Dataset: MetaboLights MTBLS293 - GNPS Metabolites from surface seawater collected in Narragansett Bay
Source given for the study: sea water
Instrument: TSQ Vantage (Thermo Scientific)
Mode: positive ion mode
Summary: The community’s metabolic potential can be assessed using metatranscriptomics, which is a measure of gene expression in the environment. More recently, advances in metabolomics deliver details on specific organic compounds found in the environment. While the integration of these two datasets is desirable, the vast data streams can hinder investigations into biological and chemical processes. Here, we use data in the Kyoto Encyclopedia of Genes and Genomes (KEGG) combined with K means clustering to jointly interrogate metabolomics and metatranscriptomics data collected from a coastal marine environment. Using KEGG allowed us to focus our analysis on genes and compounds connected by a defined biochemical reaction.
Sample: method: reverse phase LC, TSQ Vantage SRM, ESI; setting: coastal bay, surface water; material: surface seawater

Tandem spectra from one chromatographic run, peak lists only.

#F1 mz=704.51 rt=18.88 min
279.25 5
307.21 28
367.12 6
379.19 12
392.99 16
394.85 30
496.71 10
527.04 13
542.32 25
543.36 18
550.46 10
628.96 17
642.82 21
658.62 11
668.96 12
669.47 24
686.29 100
686.92 3
687.48 64

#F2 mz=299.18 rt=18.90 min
122.15 3
133.04 3
144.86 5
164.91 5
169.13 3
171.02 3
183.31 3
193.04 7
195.31 6
197.25 6
209.17 7
213.24 4
217.24 3
228.11 5
237.35 4
238.89 11
253.14 13
256.52 10
257.13 3
257.90 6
263.08 24
271.07 5
278.09 3
280.21 3
281.11 71
282.86 5
290.20 6
299.19 100

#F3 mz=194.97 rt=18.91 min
58.05 5
58.77 1
88.87 2
133.11 5
134.95 21
135.99 2
137.00 4
138.08 4
149.01 3
151.08 3
152.30 1
152.92 7
153.89 100
159.31 1
162.97 1
165.98 1
166.99 3
171.71 4
173.99 6
175.76 1
176.98 14
180.05 1
182.32 2
195.20 10

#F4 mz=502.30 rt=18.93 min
161.21 3
170.94 2
185.00 4
187.13 6
203.07 4
213.06 20
215.07 3
223.24 3
231.12 37
243.00 3
247.23 4
275.21 9
285.07 5
289.24 7
303.28 3
305.18 42
317.08 7
323.12 100
323.68 3
339.12 3
357.34 9
375.37 8
393.28 8
457.16 2
467.22 31
484.38 41
485.01 55
502.54 6

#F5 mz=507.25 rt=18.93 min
184.79 4
203.08 11
259.20 9
267.37 13
322.95 4
337.45 7
346.34 16
371.25 9
378.78 6
393.02 7
416.70 100
426.24 16
429.98 11
435.20 14
439.06 6
460.98 42
470.94 13
480.05 4
488.56 23
489.50 29
490.51 15
507.29 74

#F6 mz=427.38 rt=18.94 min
128.94 17
141.34 9
146.87 2
194.79 2
228.17 3
231.15 3
251.30 9
259.85 4
262.29 6
269.06 100
281.41 3
286.92 28
299.15 3
301.33 16
315.45 4
334.78 2
350.31 4
367.03 2
370.05 4
382.82 7
384.02 9
385.00 2
385.53 3
392.03 2
398.92 5
405.66 5
409.16 13
410.13 5

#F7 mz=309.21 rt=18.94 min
137.31 3
155.03 1
163.31 2
166.07 1
167.01 1
174.93 2
179.22 1
206.86 1
213.30 2
219.15 1
225.04 2
227.31 4
235.24 2
237.05 1
245.29 3
249.27 2
251.12 1
255.18 1
259.49 1
265.30 1
267.01 2
267.97 6
273.08 12
281.19 1
291.21 88
292.22 8
300.30 1
309.24 100

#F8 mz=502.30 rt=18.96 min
147.09 4
166.25 8
213.37 10
214.32 17
217.26 4
224.19 4
231.16 12
232.03 15
305.27 12
306.23 26
317.00 19
323.27 35
324.23 100
339.21 13
342.34 4
347.06 5
358.16 17
375.44 10
376.14 5
393.06 7
394.25 7
405.29 15
410.36 4
460.32 6
468.19 23
485.21 31
485.88 50
486.38 16

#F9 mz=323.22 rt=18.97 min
104.94 2
118.99 2
120.90 1
131.05 2
133.02 15
135.01 4
136.97 1
147.02 12
149.19 1
151.18 2
165.11 1
171.23 4
175.10 2
185.12 4
187.15 1
189.33 3
203.24 10
213.13 50
231.16 100
249.15 6
266.97 2
268.07 4
276.90 3
279.20 2
282.03 3
287.28 4
305.19 36
323.41 1

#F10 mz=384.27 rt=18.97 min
119.02 4
129.07 7
130.99 11
145.17 3
159.14 3
185.04 5
187.06 24
201.03 23
203.15 9
215.14 3
227.40 3
233.20 14
239.32 4
243.07 4
259.37 8
263.24 21
269.21 6
281.27 33
299.16 100
303.19 3
317.12 51
331.16 19
332.85 4
340.37 5
349.05 20
356.67 3
366.28 19
367.52 4

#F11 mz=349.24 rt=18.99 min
143.24 2
148.84 4
167.18 3
173.03 3
187.05 10
189.12 2
201.20 3
210.88 2
217.12 4
218.98 6
229.16 6
235.17 3
237.13 2
243.22 3
256.13 4
257.18 3
261.36 3
263.17 6
271.27 5
281.30 15
290.09 4
299.15 86
303.44 11
313.24 11
317.19 60
331.14 100
333.10 5
349.20 5

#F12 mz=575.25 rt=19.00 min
199.25 5
201.26 11
239.17 30
255.34 3
257.57 19
281.18 4
313.33 5
331.26 61
343.11 6
345.20 3
349.10 57
373.23 4
395.14 10
403.48 8
409.28 5
411.64 10
423.27 7
441.37 8
483.16 3
507.25 17
538.77 7
543.60 11
547.36 4
551.27 12
557.08 100
557.67 2
558.19 2
565.71 9

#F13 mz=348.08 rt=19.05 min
149.05 4
149.78 1
159.12 1
162.05 3
186.95 3
199.57 2
201.12 1
215.16 2
231.12 6
233.19 5
242.25 5
255.25 2
259.37 2
263.09 3
265.08 9
266.25 2
271.20 3
277.24 3
283.15 3
288.36 1
289.15 3
295.36 1
297.08 4
307.00 100
310.74 3
329.19 15
339.22 6
348.37 12

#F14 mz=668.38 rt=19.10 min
217.23 45
235.09 26
237.28 2
309.30 40
322.12 8
326.38 11
327.00 100
334.99 5
397.34 5
428.28 3
463.70 4
469.46 3
471.04 36
471.66 8
488.65 19
489.19 11
527.09 8
554.13 3
594.51 4
627.21 3
632.87 5
633.66 6
650.25 22
650.91 11

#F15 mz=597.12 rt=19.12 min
232.90 3
281.04 44
374.95 100
392.41 12
415.44 1
502.97 12
551.30 1
561.03 1
579.42 2

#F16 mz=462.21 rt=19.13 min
223.25 21
240.24 20
259.15 12
264.57 22
280.69 10
291.15 15
307.91 16
313.27 12
332.01 14
344.45 10
351.25 14
351.88 38
369.11 19
373.46 11
380.18 13
395.11 31
399.24 16
415.15 13
420.86 58
424.07 16
425.92 10
427.47 17
431.36 20
438.65 41
443.67 100
444.32 13
445.52 37
452.89 21

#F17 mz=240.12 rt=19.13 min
81.05 5
87.89 3
109.86 5
117.79 6
134.33 5
139.97 3
155.38 4
157.11 5
177.07 14
186.64 4
193.21 5
194.33 11
198.78 4
203.17 2
221.03 4
222.05 24
223.18 27
225.41 6
226.23 26
240.08 100

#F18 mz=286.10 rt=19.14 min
118.78 21
147.12 7
150.00 10
157.78 6
173.14 30
187.40 17
196.93 67
211.16 20
212.51 14
223.14 6
225.14 15
228.20 12
229.47 18
232.95 10
241.13 18
242.02 52
244.34 26
246.11 7
249.62 9
251.00 56
254.08 10
257.95 82
264.99 21
267.00 20
268.29 19
269.09 51
272.00 24
286.31 100

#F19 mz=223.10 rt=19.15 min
100.06 2
177.03 18
178.01 23
179.03 100

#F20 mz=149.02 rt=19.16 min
93.95 3
105.82 17
107.92 4
108.57 1
109.25 1
109.79 2
120.93 23
121.90 100
122.92 1
129.49 3
133.12 4
148.99 99

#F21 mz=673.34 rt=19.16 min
205.09 1
347.13 6
450.80 3
451.32 1
511.26 100
512.29 11
627.12 2
635.35 4
637.22 3
638.23 2
655.66 1

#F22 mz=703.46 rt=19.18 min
211.00 16
221.17 29
277.33 7
281.29 35
283.35 8
286.34 18
287.22 6
307.33 10
313.43 6
329.39 6
355.18 6
363.32 6
371.24 6
386.99 10
449.63 6
482.97 13
483.48 53
519.39 15
531.51 9
549.56 20
561.20 6
611.61 18
639.20 10
643.61 12
653.56 8
665.32 23
671.42 100
671.97 12

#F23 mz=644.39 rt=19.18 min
285.16 24
296.17 4
303.09 42
422.00 2
423.03 12
437.55 9
447.39 100
451.13 8
464.86 9
503.92 3
506.12 53
519.03 13
554.26 12
562.19 6
565.25 2
579.00 2
608.75 25
609.27 51
611.27 7
626.09 9
626.98 27
644.64 44

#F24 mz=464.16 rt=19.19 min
223.34 44
240.96 12
247.87 13
250.70 11
259.35 21
269.24 21
287.20 12
299.14 22
306.73 34
323.35 47
336.48 25
337.50 100
338.13 15
341.08 36
364.17 17
366.42 13
377.22 34
385.29 39
390.75 25
403.17 19
411.18 19
417.28 18
427.73 51
428.58 52
445.17 89
445.98 31
446.54 19
454.43 31

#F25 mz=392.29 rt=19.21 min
148.86 100
149.90 74
166.90 28
168.02 18
201.17 2
237.01 4
242.08 2
259.55 1
260.66 3
261.70 10
279.04 24
280.05 28
281.00 4
293.10 3
297.12 4
309.16 4
318.24 1
329.10 3
343.26 2
346.00 1
347.19 1
374.17 11
375.11 5
382.68 4
392.19 6

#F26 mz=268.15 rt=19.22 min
106.89 4
136.13 2
170.04 1
175.23 2
177.12 2
185.94 2
187.16 2
192.12 1
195.78 1
210.32 2
211.98 5
222.08 3
222.97 100
225.07 2
228.18 3
229.62 1
250.10 15
251.03 16
253.09 9
268.37 27

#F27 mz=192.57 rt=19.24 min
93.92 1
118.97 8
137.03 1
139.07 1
146.14 1
149.18 3
150.02 11
150.83 25
151.94 91
155.93 2
164.93 3
168.78 3
169.46 1
171.92 100
172.73 2
174.07 9
175.28 2
180.37 18
192.23 13

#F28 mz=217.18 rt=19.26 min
96.91 8
108.93 13
111.28 8
117.05 8
122.98 11
133.20 5
135.03 8
145.30 7
147.06 7
151.90 7
157.09 100
159.19 18
161.13 11
171.07 7
172.01 5
173.08 9
174.07 14
174.87 48
175.92 20
182.06 11
185.25 30
189.11 29
196.43 23
199.11 79
200.04 14
201.98 16
206.65 8
217.27 100

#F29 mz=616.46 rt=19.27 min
232.99 8
290.84 7
309.33 1
331.04 3
349.07 4
357.43 30
390.37 6
395.10 8
407.13 2
409.03 7
414.19 14
432.32 5
489.98 6
504.24 18
515.23 12
520.68 6
521.72 9
544.22 8
548.79 3
570.38 13
572.79 7
580.29 4
581.22 11
582.33 8
598.12 3
599.11 100
599.83 10
604.42 34

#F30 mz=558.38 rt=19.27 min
171.04 55
220.99 19
240.28 7
279.15 14
311.14 6
337.17 2
366.82 36
372.22 23
397.21 6
419.50 37
423.03 5
430.89 5
442.88 24
478.71 37
489.61 11
498.61 23
516.67 18
522.30 10
540.77 59
541.36 100
543.73 22
549.08 4
